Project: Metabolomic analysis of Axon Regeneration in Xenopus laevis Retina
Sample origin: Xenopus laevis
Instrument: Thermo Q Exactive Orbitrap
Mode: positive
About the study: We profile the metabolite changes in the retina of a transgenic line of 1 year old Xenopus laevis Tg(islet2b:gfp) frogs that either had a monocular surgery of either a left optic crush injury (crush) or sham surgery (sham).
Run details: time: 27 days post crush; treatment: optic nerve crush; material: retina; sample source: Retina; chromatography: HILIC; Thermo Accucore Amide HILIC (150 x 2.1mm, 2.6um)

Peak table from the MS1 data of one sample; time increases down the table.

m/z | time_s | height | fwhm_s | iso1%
569.3128 | 152 | 4.0e5 | 4 | -
386.2373 | 152 | 3.9e5 | 5 | -
675.3259 | 152 | 3.9e5 | 4 | -
625.3905 | 152 | 3.9e5 | 4 | -
213.2321 | 152 | 3.8e5 | 4 | -
172.1692 | 152 | 3.8e5 | 5 | -
81.0452 | 152 | 3.8e5 | 3 | -
416.2842 | 152 | 3.8e5 | 4 | -
222.1694 | 152 | 3.8e5 | 4 | -
155.1176 | 152 | 3.8e5 | 3 | -
393.2850 | 152 | 3.8e5 | 3 | -
511.0846 | 152 | 3.7e5 | 4 | -
509.2866 | 152 | 3.7e5 | 3 | -
115.1230 | 152 | 3.7e5 | 4 | -
449.3477 | 152 | 3.7e5 | 5 | -
158.1536 | 152 | 3.7e5 | 3 | -
512.4144 | 152 | 3.7e5 | 4 | -
557.1784 | 152 | 3.6e5 | 3 | -
600.4659 | 152 | 3.6e5 | 5 | -
546.3983 | 152 | 3.5e5 | 5 | -
340.3566 | 152 | 3.5e5 | 5 | -
336.2735 | 152 | 3.5e5 | 5 | -
372.2424 | 152 | 3.5e5 | 7 | -
376.3563 | 152 | 3.5e5 | 5 | -
696.4353 | 152 | 3.5e5 | 4 | -
614.4818 | 152 | 3.4e5 | 4 | -
516.3880 | 152 | 3.4e5 | 5 | -
340.3202 | 152 | 3.4e5 | 5 | -
334.2862 | 152 | 3.4e5 | 6 | -
613.3702 | 152 | 3.4e5 | 7 | -
613.3387 | 152 | 3.4e5 | 5 | -
460.2751 | 152 | 3.3e5 | 6 | -
526.4298 | 152 | 3.3e5 | 3 | -
276.2679 | 152 | 3.3e5 | 3 | -
424.3620 | 152 | 3.3e5 | 7 | -
536.3636 | 152 | 3.3e5 | 8 | -
729.4162 | 152 | 3.3e5 | 4 | -
460.2678 | 152 | 3.2e5 | 4 | -
69.0453 | 152 | 3.2e5 | 3 | -
439.2208 | 152 | 3.2e5 | 7 | -
560.4140 | 152 | 3.2e5 | 5 | -
487.3591 | 152 | 3.2e5 | 5 | -
659.3513 | 152 | 3.1e5 | 6 | -
129.1385 | 152 | 3.1e5 | 3 | -
441.1750 | 152 | 3.0e5 | 4 | -
585.2868 | 152 | 3.0e5 | 3 | -
370.3669 | 152 | 3.0e5 | 7 | -
97.0763 | 152 | 2.9e5 | 3 | -
719.3509 | 152 | 2.9e5 | 3 | -
330.2265 | 152 | 2.9e5 | 5 | -
101.1076 | 152 | 2.9e5 | 4 | -
460.3102 | 152 | 2.9e5 | 5 | -
254.2835 | 152 | 2.9e5 | 6 | -
244.1901 | 152 | 2.8e5 | 4 | -
590.4244 | 152 | 2.8e5 | 4 | -
634.4503 | 152 | 2.8e5 | 4 | -
340.2571 | 152 | 2.8e5 | 5 | -
443.3329 | 152 | 2.7e5 | 6 | -
703.3770 | 152 | 2.7e5 | 6 | -
483.1643 | 152 | 2.7e5 | 4 | -
121.9744 | 152 | 2.7e5 | 3 | -
594.2963 | 152 | 2.6e5 | 6 | -
414.3354 | 152 | 2.6e5 | 3 | -
550.3491 | 152 | 2.6e5 | 5 | -
542.4246 | 152 | 2.6e5 | 5 | -
740.4620 | 152 | 2.5e5 | 5 | -
339.1290 | 152 | 2.5e5 | 7 | -
529.2702 | 152 | 2.5e5 | 6 | -
425.2860 | 152 | 2.5e5 | 5 | -
91.0536 | 152 | 2.4e5 | 4 | -
389.2499 | 152 | 2.4e5 | 4 | -
144.1380 | 152 | 2.4e5 | 6 | -
454.3725 | 152 | 2.4e5 | 7 | -
498.3987 | 152 | 2.4e5 | 4 | -
507.3271 | 152 | 2.4e5 | 4 | -
174.1485 | 152 | 2.3e5 | 5 | -
339.1193 | 152 | 2.3e5 | 4 | -
484.3829 | 152 | 2.3e5 | 5 | -
230.2473 | 152 | 2.2e5 | 5 | -
506.3227 | 152 | 2.2e5 | 4 | -
90.0917 | 152 | 2.2e5 | 4 | -
342.2115 | 152 | 2.2e5 | 5 | -
644.4923 | 152 | 2.2e5 | 6 | -
410.3464 | 152 | 2.2e5 | 7 | -
212.2004 | 152 | 2.1e5 | 5 | -
678.4765 | 152 | 2.1e5 | 7 | -
713.4418 | 152 | 2.1e5 | 7 | -
162.1274 | 152 | 2.0e5 | 4 | -
434.2659 | 152 | 2.0e5 | 5 | -
356.3149 | 152 | 2.0e5 | 7 | -
658.5081 | 152 | 2.0e5 | 7 | -
81.9883 | 152 | 2.0e5 | 4 | -
669.4164 | 152 | 1.9e5 | 4 | -
214.2160 | 152 | 1.9e5 | 5 | -
632.4936 | 152 | 1.9e5 | 5 | -
540.4456 | 152 | 1.9e5 | 6 | -
830.4999 | 152 | 1.8e5 | 7 | -
87.7057 | 152 | 1.8e5 | 7 | -
789.3413 | 152 | 1.8e5 | 4 | -
604.4401 | 152 | 1.8e5 | 7 | -
394.3520 | 152 | 1.8e5 | 3 | -
202.1797 | 152 | 1.8e5 | 4 | -
702.5340 | 152 | 1.7e5 | 4 | -
594.3746 | 152 | 1.7e5 | 7 | -
87.0921 | 161 | 2.0e6 | 4 | -
87.1002 | 161 | 2.0e6 | 4 | -
340.3929 | 161 | 2.0e6 | 4 | 23
277.1134 | 161 | 1.9e6 | 4 | 24
298.3460 | 161 | 1.8e6 | 4 | 19
337.1455 | 161 | 1.7e6 | 4 | 17
305.1563 | 161 | 1.7e6 | 4 | 15
300.2009 | 161 | 1.6e6 | 4 | 16
388.2530 | 161 | 1.6e6 | 4 | 17
576.4091 | 161 | 1.6e6 | 4 | 30
324.1503 | 161 | 1.6e6 | 4 | 23
272.2577 | 161 | 1.6e6 | 4 | 16
217.1042 | 161 | 1.6e6 | 3 | -
228.2681 | 161 | 1.5e6 | 4 | 12
261.1302 | 161 | 1.5e6 | 4 | 9
344.2269 | 161 | 1.5e6 | 4 | 14
432.2792 | 161 | 1.4e6 | 4 | 16
532.3830 | 161 | 1.3e6 | 4 | 28
125.1073 | 161 | 1.3e6 | 4 | -
318.2784 | 161 | 1.3e6 | 4 | 17
132.1018 | 161 | 1.3e6 | 3 | -
348.3252 | 161 | 1.3e6 | 4 | 28
620.4351 | 161 | 1.2e6 | 4 | 32
95.0607 | 161 | 1.2e6 | 4 | -
349.1824 | 161 | 1.2e6 | 4 | 9
476.3054 | 161 | 1.1e6 | 4 | 22
273.1665 | 161 | 1.1e6 | 3 | 12
205.0790 | 161 | 1.1e6 | 3 | -
342.3358 | 161 | 1.0e6 | 4 | -
654.3960 | 161 | 1.0e6 | 4 | 18
141.1383 | 161 | 9.9e5 | 4 | -
270.3148 | 161 | 9.9e5 | 4 | 17
610.3701 | 161 | 9.6e5 | 4 | 23
388.3927 | 161 | 9.4e5 | 4 | 30
118.0863 | 161 | 8.9e5 | 4 | -
488.3569 | 161 | 8.8e5 | 4 | 34
371.0913 | 161 | 8.7e5 | 4 | 34
331.2082 | 161 | 8.7e5 | 4 | -
374.3407 | 161 | 8.6e5 | 4 | 28
409.1823 | 161 | 8.6e5 | 4 | -
365.1563 | 161 | 8.6e5 | 4 | 2
296.2940 | 161 | 8.5e5 | 4 | -
664.4615 | 161 | 8.4e5 | 4 | 33
118.1227 | 161 | 8.3e5 | 4 | -
354.4084 | 161 | 8.2e5 | 4 | -
144.9819 | 161 | 8.1e5 | 3 | -
522.3181 | 161 | 8.0e5 | 4 | 27
520.3315 | 161 | 8.0e5 | 4 | 21
597.3385 | 161 | 7.8e5 | 4 | 26
393.2084 | 161 | 7.8e5 | 4 | -
312.2888 | 161 | 7.8e5 | 4 | -
314.3045 | 161 | 7.6e5 | 4 | 28
270.2784 | 161 | 7.5e5 | 4 | -
566.3441 | 161 | 7.5e5 | 4 | 41
453.2083 | 161 | 7.5e5 | 4 | -
69.0453 | 161 | 7.3e5 | 4 | -
313.3204 | 161 | 7.2e5 | 4 | 18
121.0163 | 161 | 7.2e5 | 5 | -
285.2894 | 161 | 7.1e5 | 4 | -
493.3121 | 161 | 7.1e5 | 4 | 19
708.4876 | 161 | 7.0e5 | 4 | 41
368.3513 | 161 | 6.7e5 | 4 | -
698.4225 | 161 | 6.7e5 | 4 | 39
155.1442 | 161 | 6.6e5 | 3 | -
123.0791 | 161 | 6.6e5 | 4 | -
282.1903 | 161 | 6.5e5 | 4 | -
116.1071 | 161 | 6.5e5 | 3 | -
641.3649 | 161 | 6.4e5 | 4 | 28
366.2912 | 161 | 6.1e5 | 4 | 23
212.1488 | 161 | 6.0e5 | 4 | -
437.2347 | 161 | 6.0e5 | 4 | 26
139.1227 | 161 | 6.0e5 | 4 | -
553.3123 | 161 | 6.0e5 | 4 | 39
242.2836 | 161 | 5.9e5 | 4 | -
196.2055 | 161 | 5.8e5 | 4 | -
631.2994 | 161 | 5.8e5 | 4 | -
414.3355 | 161 | 5.7e5 | 4 | -
321.1301 | 161 | 5.5e5 | 4 | 28
599.3886 | 161 | 5.5e5 | 4 | 46
91.0545 | 161 | 5.5e5 | 4 | -
81.0452 | 161 | 5.3e5 | 4 | -
308.2424 | 161 | 5.2e5 | 4 | -
119.1179 | 161 | 5.2e5 | 3 | -
338.2599 | 161 | 5.2e5 | 4 | -
330.3146 | 161 | 5.2e5 | 4 | -
203.1750 | 161 | 5.1e5 | 4 | -
685.3906 | 161 | 5.1e5 | 5 | 25
675.3254 | 161 | 5.1e5 | 4 | -
278.0666 | 161 | 4.9e5 | 7 | -
481.2608 | 161 | 4.8e5 | 4 | -
115.1230 | 161 | 4.8e5 | 4 | -
195.1223 | 161 | 4.8e5 | 3 | -
111.0918 | 161 | 4.8e5 | 4 | -
376.3563 | 161 | 4.7e5 | 4 | -
100.1123 | 161 | 4.7e5 | 4 | -
587.2733 | 161 | 4.6e5 | 4 | -
